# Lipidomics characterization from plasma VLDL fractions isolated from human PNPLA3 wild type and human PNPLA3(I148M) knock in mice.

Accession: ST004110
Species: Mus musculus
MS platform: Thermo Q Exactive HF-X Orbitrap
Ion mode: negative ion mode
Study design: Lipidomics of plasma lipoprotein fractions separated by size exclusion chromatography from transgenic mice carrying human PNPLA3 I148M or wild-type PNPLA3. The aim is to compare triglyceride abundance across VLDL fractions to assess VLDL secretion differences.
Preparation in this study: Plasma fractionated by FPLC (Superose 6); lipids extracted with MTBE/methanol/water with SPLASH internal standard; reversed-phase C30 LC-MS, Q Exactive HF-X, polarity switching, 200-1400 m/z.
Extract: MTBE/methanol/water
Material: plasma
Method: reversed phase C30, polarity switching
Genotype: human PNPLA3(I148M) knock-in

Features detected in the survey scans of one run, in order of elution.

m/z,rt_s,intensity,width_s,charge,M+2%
224.9883,71,6.3e4,6,-,-
257.8195,72,2.6e5,14,-,-
283.8562,72,1.2e5,7,-,-
285.8535,72,9.2e4,14,-,-
258.1354,72,6.3e4,8,-,-
312.9193,73,8.1e4,5,-,-
411.1610,73,7.4e4,12,-,-
466.9448,73,6.8e4,32,-,-
384.9359,74,8.7e4,16,-,-
213.0556,75,1.0e5,12,-,-
295.1556,77,7.3e4,18,-,-
201.1130,78,1.7e5,9,-,-
322.9711,78,1.3e5,8,-,-
253.1448,78,1.2e5,11,-,-
324.9686,78,1.0e5,7,-,-
348.0228,81,1.1e5,7,-,-
333.0774,82,9.5e4,8,-,-
229.0508,82,7.0e4,5,-,-
309.1714,83,2.1e5,10,-,-
221.8006,83,1.9e5,43,-,-
249.0059,83,1.6e5,26,-,-
221.1544,84,6.5e4,13,-,-
236.1056,85,1.1e5,10,-,-
248.7301,85,8.4e4,33,-,-
226.8009,85,7.9e4,58,-,-
229.0375,85,6.3e4,12,-,-
239.1291,86,1.0e5,11,-,-
409.1087,87,2.4e5,7,1,-
317.0825,87,1.0e5,6,-,-
523.1018,88,1.9e5,8,1,-
257.8196,90,1.8e5,4,-,-
362.8761,90,1.4e5,6,-,-
248.8505,90,1.1e5,9,-,-
285.9091,90,9.3e4,12,-,-
250.9810,90,9.2e4,6,-,-
275.8797,90,8.0e4,24,-,-
249.0514,91,1.2e5,7,-,-
282.0985,91,8.4e4,8,-,-
224.8034,92,1.1e5,73,-,-
293.1401,94,6.4e4,6,-,-
224.9904,97,8.8e4,22,-,-
265.1482,99,1.8e5,12,-,-
225.7957,99,1.2e5,113,-,-
289.0876,100,1.0e5,7,-,-
248.7297,100,6.2e4,21,-,-
248.9397,102,1.4e5,7,-,-
248.9495,102,1.3e5,61,-,-
272.8989,102,6.9e4,59,-,-
249.0026,103,1.5e5,4,-,-
338.1252,108,1.4e5,10,-,-
225.8972,109,2.7e5,5,-,-
223.7980,109,2.7e5,112,-,-
348.8585,109,1.4e5,12,-,-
224.9860,109,9.1e4,18,-,-
248.9455,111,1.3e5,9,-,-
249.0090,114,9.7e4,4,-,-
219.0985,114,6.0e4,28,-,-
248.9410,115,1.6e5,6,-,-
225.8972,118,8.1e4,4,-,-
312.1725,119,1.1e5,16,-,-
215.8683,120,1.8e5,8,-,-
249.0036,120,1.5e5,9,-,-
248.9411,123,2.1e5,9,-,-
249.0017,123,1.4e5,9,-,-
249.0097,123,9.8e4,13,-,-
422.2307,124,6.2e4,10,-,-
303.9140,126,6.2e4,15,-,-
421.2272,127,1.4e5,11,-,-
299.9193,128,7.0e4,23,-,-
283.1917,129,8.8e4,14,-,-
225.8972,130,1.1e5,4,-,-
248.9539,131,2.1e5,9,-,-
312.9202,131,1.7e5,8,-,-
222.8977,131,1.2e5,94,-,-
236.9295,131,1.0e5,4,-,-
844.9480,131,8.1e4,42,-,-
227.0282,134,6.4e4,74,-,-
242.1765,135,6.6e4,28,-,-
612.3318,136,7.0e4,12,-,-
524.2788,137,6.4e4,14,-,-
522.9105,138,7.3e4,30,-,-
481.9236,138,6.8e4,128,-,-
224.9887,139,8.7e4,24,-,-
256.9554,140,1.4e5,180,-,-
248.9539,142,2.4e5,6,-,-
219.0985,143,6.1e4,33,-,-
446.7681,144,6.3e4,10,-,-
326.1880,145,9.2e4,21,-,-
588.3313,146,8.4e4,12,-,-
248.9494,148,1.5e5,42,-,-
249.2141,149,6.2e4,28,-,-
224.9838,150,9.7e4,21,-,-
359.9029,150,6.1e4,34,-,-
564.3314,151,1.4e5,12,-,-
485.1402,152,7.8e4,10,-,-
285.9091,153,7.8e4,73,-,-
348.8573,153,6.1e4,10,-,-
230.9560,154,1.0e5,120,-,-
204.9565,154,6.4e4,20,-,-
239.9029,154,6.2e4,26,-,-
248.7297,157,9.1e4,23,-,-
225.8971,157,7.6e4,11,-,-
249.0026,159,2.0e5,26,-,-
226.8009,159,6.1e4,30,-,-
349.8735,159,1.1e5,35,-,-
304.9144,159,6.9e4,66,-,-
248.9538,160,2.6e5,18,-,-
227.9064,160,9.0e4,44,-,-
390.8219,160,7.6e4,44,-,-
356.8880,160,6.1e4,5,-,-
224.9860,162,9.3e4,4,-,-
331.9731,162,6.4e4,33,-,-
219.0984,163,7.2e4,14,-,-
542.8541,165,6.9e4,21,-,-
229.0374,168,6.1e4,6,-,-
248.8965,168,2.4e5,6,-,-
378.9330,170,1.8e5,157,-,-
258.9166,175,6.6e4,9,-,-
248.9494,176,1.5e5,14,-,-
303.9139,178,1.5e5,6,-,-
236.9297,178,1.5e5,8,-,-
362.8762,178,1.3e5,6,-,-
426.8865,178,1.2e5,8,-,-
224.8952,178,8.1e4,10,-,-
371.9014,178,7.7e4,5,-,-
424.8886,178,2.0e5,154,-,-
339.2004,178,1.6e5,13,-,-
225.9084,178,1.5e5,82,-,-
392.8200,179,1.1e5,86,-,-
250.9807,179,9.1e4,13,-,-
214.8791,179,6.5e4,31,-,-
248.9449,182,1.7e5,21,-,-
359.9029,184,6.5e4,30,-,-
249.0020,185,1.7e5,4,-,-
248.8292,185,7.5e4,68,-,-
262.9896,185,6.0e4,16,-,-
248.9401,186,1.7e5,4,-,-
844.9484,188,8.1e4,35,-,-
508.8932,188,6.7e4,10,-,-
224.9813,189,9.5e4,12,-,-
480.3102,189,7.8e4,11,-,-
346.9969,190,7.2e4,61,-,-
226.8008,191,6.2e4,4,-,-
248.9495,192,1.4e5,5,-,-
357.0906,192,6.1e4,7,-,-
249.0021,194,1.6e5,6,-,-
486.3419,194,6.6e4,6,-,-
248.9056,196,2.3e5,9,-,-
357.9046,196,1.2e5,43,-,-
369.8785,198,2.2e5,127,-,-
641.3785,199,1.1e5,9,-,-
658.8202,199,6.7e4,29,-,-
610.8427,200,6.8e4,72,-,-
590.8978,200,6.6e4,53,-,-
513.3694,201,1.6e5,10,-,-
542.8539,201,7.0e4,39,-,-
371.1189,201,6.8e4,28,-,-
566.3470,202,2.2e5,11,1,-
343.0874,202,1.7e5,15,-,-
204.9565,202,6.3e4,63,-,-
347.8759,202,1.3e5,69,-,-
247.1054,203,7.5e4,12,-,-
272.0508,203,6.5e4,26,-,-
249.1167,204,6.2e4,29,-,-
540.9239,205,6.2e4,50,-,-
484.3322,210,1.1e5,10,-,-
260.9160,210,6.4e4,4,-,-
209.9266,210,6.0e4,8,-,-
248.9379,212,1.2e5,14,-,-
616.8699,212,8.7e4,8,-,-
357.0906,212,6.1e4,19,-,-
248.9494,216,2.0e5,15,-,-
350.2706,218,2.0e5,8,1,-
576.8825,219,6.2e4,9,-,-
248.8967,221,2.7e5,9,-,-
248.9443,223,1.7e5,11,-,-
249.0069,223,1.6e5,9,-,-
548.8828,223,6.7e4,21,-,-
380.9311,225,9.3e4,14,-,-
480.9605,225,6.2e4,8,-,-
492.8561,229,7.1e4,62,-,-
522.9101,229,7.0e4,32,-,-
250.1606,229,6.8e4,23,-,-
248.9409,230,2.3e5,10,-,-
438.8077,230,5.9e4,30,-,-
262.9896,233,6.3e4,6,-,-
561.8784,233,6.0e4,43,-,-
331.9730,234,6.0e4,21,-,-
249.0018,235,1.9e5,11,-,-
224.9801,235,1.2e5,17,-,-
248.7303,235,1.1e5,24,-,-
236.9295,236,9.2e4,8,-,-
235.9192,236,6.1e4,22,-,-
371.8765,237,1.3e5,14,-,-
248.9494,239,1.5e5,23,-,-
232.9319,239,7.5e4,6,-,-
249.0066,240,2.0e5,5,-,-
226.8010,240,6.6e4,7,-,-
440.8888,241,5.9e4,5,-,-
249.0400,243,1.2e5,5,-,-
588.8346,245,6.2e4,17,-,-
356.9141,246,6.3e4,14,-,-
248.8263,247,6.4e4,9,-,-
242.1766,248,6.2e4,34,-,-
248.9058,251,2.5e5,8,-,-
236.9297,251,1.3e5,14,-,-
362.8761,251,9.5e4,30,-,-
576.8829,253,6.3e4,30,-,-
356.8881,254,6.6e4,16,-,-
248.9435,255,2.6e5,20,-,-
602.8536,255,7.5e4,48,-,-
243.0603,255,7.0e4,15,-,-
249.0016,256,1.7e5,4,-,-
339.9045,256,2.1e5,256,-,-
208.0726,256,8.0e4,148,-,-
470.9129,256,6.5e4,15,-,-
338.2707,258,1.6e5,7,-,-
248.9369,258,8.9e4,11,-,-
616.8702,258,7.1e4,13,-,-
226.9656,260,8.0e4,117,-,-
249.0059,261,2.1e5,6,-,-
249.1170,261,7.6e4,14,-,-
327.2335,262,6.0e4,7,-,-
396.8917,262,6.0e4,7,-,-
446.9064,263,8.4e4,67,-,-
227.0281,263,6.0e4,73,-,-
285.9091,264,7.7e4,62,-,-
248.9494,266,1.7e5,34,-,-
460.8920,266,7.1e4,21,-,-
249.0021,267,1.9e5,11,-,-
248.8276,267,8.0e4,25,-,-
248.9539,268,2.7e5,4,-,-
534.9312,268,8.3e4,95,-,-
248.9419,269,2.0e5,18,-,-
568.3629,269,8.4e4,15,-,-
348.8573,270,7.0e4,58,-,-
224.9816,272,1.1e5,41,-,-
356.9140,272,6.9e4,69,-,-
326.2704,273,1.1e5,10,-,-
346.9970,273,7.9e4,34,-,-
426.8863,273,7.2e4,90,-,-
204.9565,273,6.4e4,28,-,-
506.8717,275,7.0e4,4,-,-
390.8218,276,5.9e4,14,-,-
248.9447,277,2.0e5,9,-,-
514.8940,277,7.2e4,29,-,-
236.9296,277,6.2e4,14,-,-
357.0907,277,6.1e4,11,-,-
248.8296,278,6.8e4,6,-,-
380.9311,279,6.5e4,20,-,-
249.0022,283,1.9e5,4,-,-
248.7308,283,8.0e4,18,-,-
644.8045,284,7.4e4,26,-,-
249.1162,285,6.7e4,21,-,-
316.0964,285,6.6e4,6,-,-
303.2335,285,6.3e4,5,-,-
229.0081,286,7.3e4,17,-,-
249.0054,287,2.0e5,5,-,-
248.9454,287,1.9e5,4,-,-
222.8977,287,6.6e4,4,-,-
616.8700,288,8.1e4,56,-,-
244.0554,289,7.5e4,42,-,-
250.9806,289,6.5e4,22,-,-
492.8561,289,7.4e4,62,-,-
249.9637,290,6.5e4,12,-,-
248.9396,291,2.1e5,4,-,-
249.0018,291,1.9e5,7,-,-
480.9609,291,8.3e4,10,-,-
250.1603,291,7.3e4,49,-,-
304.9145,292,8.6e4,18,-,-
548.8829,292,6.0e4,24,-,-
224.9778,294,9.9e4,22,-,-
514.8943,294,7.6e4,8,-,-
212.9790,295,7.3e4,58,-,-
248.9413,296,2.3e5,4,-,-
582.9092,297,1.0e5,35,-,-
212.9648,297,6.8e4,132,-,-
352.8543,297,9.7e4,6,-,-
222.8976,297,7.5e4,20,-,-
235.9192,297,6.1e4,40,-,-
506.8721,298,9.0e4,13,-,-
486.9523,298,7.2e4,25,-,-
249.0066,299,2.1e5,20,-,-
248.9494,299,1.4e5,11,-,-
508.8932,299,7.3e4,65,-,-
632.8825,299,6.5e4,12,-,-
357.0906,299,6.3e4,10,-,-
251.0918,299,6.1e4,5,-,-
590.8978,300,8.1e4,75,-,-
587.9068,301,6.4e4,14,-,-
494.8528,301,6.0e4,31,-,-
248.7304,302,8.6e4,12,-,-
602.8532,302,7.2e4,53,-,-
573.8911,302,5.9e4,13,-,-
346.9973,303,8.3e4,10,-,-
304.9144,303,6.0e4,21,-,-
371.1190,305,6.6e4,27,-,-
248.9367,305,1.1e5,12,-,-
522.9096,305,7.9e4,34,-,-
247.7944,305,6.9e4,49,-,-
638.8126,306,7.5e4,41,-,-
572.8222,306,7.1e4,26,-,-
668.8415,306,5.9e4,11,-,-
458.8947,307,8.0e4,108,-,-
621.8680,307,6.7e4,26,-,-
380.9311,308,7.6e4,47,-,-
571.8935,308,6.3e4,12,-,-
249.2138,310,6.3e4,10,-,-
236.9298,311,1.1e5,11,-,-
588.8354,311,8.3e4,86,-,-
362.8759,311,7.5e4,28,-,-
285.9093,311,6.9e4,23,-,-
224.9804,312,1.0e5,21,-,-
348.8572,312,6.2e4,41,-,-
540.9239,313,7.8e4,34,-,-
357.0907,315,6.7e4,11,-,-
249.0510,317,2.2e5,6,-,-
248.8278,317,7.5e4,19,-,-
574.8183,320,6.3e4,45,-,-
514.8936,321,6.2e4,17,-,-
244.0553,321,6.3e4,20,-,-
249.0096,322,1.0e5,8,-,-
688.7867,324,9.0e4,5,-,-
561.8781,324,7.6e4,10,-,-
572.8215,324,6.3e4,14,-,-
212.9790,324,6.2e4,58,-,-
600.9193,325,6.4e4,13,-,-
248.7305,326,1.0e5,6,-,-
638.8129,326,6.1e4,5,-,-
356.8881,326,6.1e4,10,-,-
249.2140,328,5.9e4,11,-,-
249.0018,329,2.3e5,22,-,-
556.8710,329,8.6e4,70,-,-
576.8824,329,7.5e4,8,-,-
248.8264,329,6.5e4,8,-,-
224.9806,330,9.1e4,6,-,-
514.8939,330,6.3e4,32,-,-
230.9560,332,6.0e4,15,-,-
249.0408,335,2.6e5,4,-,-
224.8034,335,6.9e4,33,-,-
540.9235,337,6.0e4,24,-,-
248.9425,338,2.6e5,42,-,-
247.7944,338,6.5e4,7,-,-
460.8917,338,6.4e4,16,-,-
490.8588,338,7.4e4,21,-,-
452.9229,338,7.2e4,21,-,-
504.8770,338,5.9e4,29,-,-
248.8284,339,8.2e4,20,-,-
248.9495,343,1.4e5,15,-,-
249.1183,343,7.7e4,28,-,-
248.9446,344,2.2e5,23,-,-
221.8006,344,8.2e4,18,-,-
356.9140,344,6.4e4,24,-,-
249.0066,346,2.1e5,25,-,-
668.8425,346,7.1e4,5,-,-
224.9760,346,1.3e5,20,-,-
534.8665,346,6.0e4,10,-,-
236.9297,348,1.3e5,19,-,-
362.8761,348,8.5e4,4,-,-
242.1765,348,6.0e4,26,-,-
235.9192,349,6.0e4,26,-,-
598.9218,358,6.3e4,8,-,-
224.9790,359,1.1e5,23,-,-
248.8272,362,6.9e4,12,-,-
540.9240,362,6.6e4,6,-,-
357.0906,362,6.1e4,9,-,-
249.0020,363,2.1e5,8,-,-
235.9192,363,6.4e4,15,-,-
248.9400,364,2.2e5,6,-,-
251.0917,364,6.3e4,12,-,-
250.9807,365,6.0e4,7,-,-
312.9197,369,1.3e5,6,-,-
236.9297,369,1.0e5,9,-,-
224.9793,370,9.1e4,8,-,-
212.9648,370,8.3e4,26,-,-
304.9144,370,6.4e4,25,-,-
522.9102,370,6.4e4,14,-,-
348.8572,370,6.2e4,27,-,-
262.9895,372,7.5e4,8,-,-
325.1844,372,7.5e4,45,-,-
480.9613,373,6.6e4,14,-,-
249.1169,374,7.5e4,21,-,-
494.8529,374,7.3e4,20,-,-
242.1765,378,6.3e4,13,-,-
249.0067,381,2.3e5,12,-,-
602.8524,381,7.1e4,13,-,-
230.9561,381,6.4e4,10,-,-
227.9066,383,7.2e4,10,-,-
349.8736,385,8.8e4,33,-,-
348.8573,385,7.5e4,7,-,-
362.8757,385,7.0e4,9,-,-
248.7299,386,1.1e5,17,-,-
249.2141,386,1.0e5,12,-,-
346.8599,387,7.9e4,26,-,-
346.8846,387,7.5e4,10,-,-
372.1274,387,6.6e4,11,-,-
243.0603,387,6.6e4,11,-,-
456.8978,388,1.0e5,14,-,-
250.1606,388,7.0e4,52,-,-
247.7943,388,6.9e4,44,-,-
